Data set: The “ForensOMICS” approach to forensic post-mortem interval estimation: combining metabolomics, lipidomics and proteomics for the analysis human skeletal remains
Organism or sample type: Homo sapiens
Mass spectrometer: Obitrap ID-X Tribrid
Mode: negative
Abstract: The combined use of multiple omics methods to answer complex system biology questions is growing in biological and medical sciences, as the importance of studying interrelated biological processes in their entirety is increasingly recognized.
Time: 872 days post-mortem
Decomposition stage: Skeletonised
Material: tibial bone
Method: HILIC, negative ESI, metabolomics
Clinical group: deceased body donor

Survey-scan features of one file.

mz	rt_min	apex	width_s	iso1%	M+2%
353.162	2.82	1.7e5	7	-	-
565.393	2.82	1.3e5	6	-	-
594.393	2.82	1.3e5	5	-	-
663.480	2.82	1.2e5	8	56	-
1156.899	2.82	8.5e4	5	-	-
468.301	2.82	6.4e4	6	-	-
402.284	2.82	5.1e4	8	-	-
564.264	2.83	3.2e5	6	42	-
580.421	2.83	2.8e5	7	-	-
525.298	2.83	1.7e5	5	-	-
380.271	2.83	1.6e5	9	-	-
421.283	2.83	1.4e5	11	-	-
423.143	2.83	1.2e5	5	-	-
461.310	2.83	1.2e5	5	-	-
510.386	2.83	1.1e5	9	-	-
476.346	2.83	1.1e5	7	-	-
920.691	2.83	9.6e4	12	-	-
1173.908	2.83	9.5e4	9	-	-
482.359	2.83	9.3e4	5	-	-
1197.910	2.83	8.9e4	6	-	-
744.462	2.83	7.9e4	10	-	-
1187.956	2.83	7.8e4	7	-	-
421.298	2.83	7.7e4	9	-	-
849.643	2.83	7.0e4	23	-	-
421.330	2.84	2.6e5	7	-	-
477.156	2.84	1.5e5	9	-	-
474.156	2.84	8.7e4	15	-	-
476.156	2.84	8.4e4	14	-	-
504.366	2.84	6.8e4	10	-	-
1199.923	2.84	5.9e4	5	-	-
769.407	2.85	2.1e5	9	50	-
455.372	2.85	1.8e5	7	-	-
761.542	2.85	1.1e5	8	66	-
505.334	2.85	1.1e5	7	-	-
424.305	2.85	1.0e5	5	-	-
1002.802	2.85	9.1e4	6	-	-
601.466	2.85	8.7e4	4	-	-
485.383	2.85	8.4e4	5	-	-
471.156	2.85	8.3e4	6	-	-
514.891	2.85	7.7e4	9	-	-
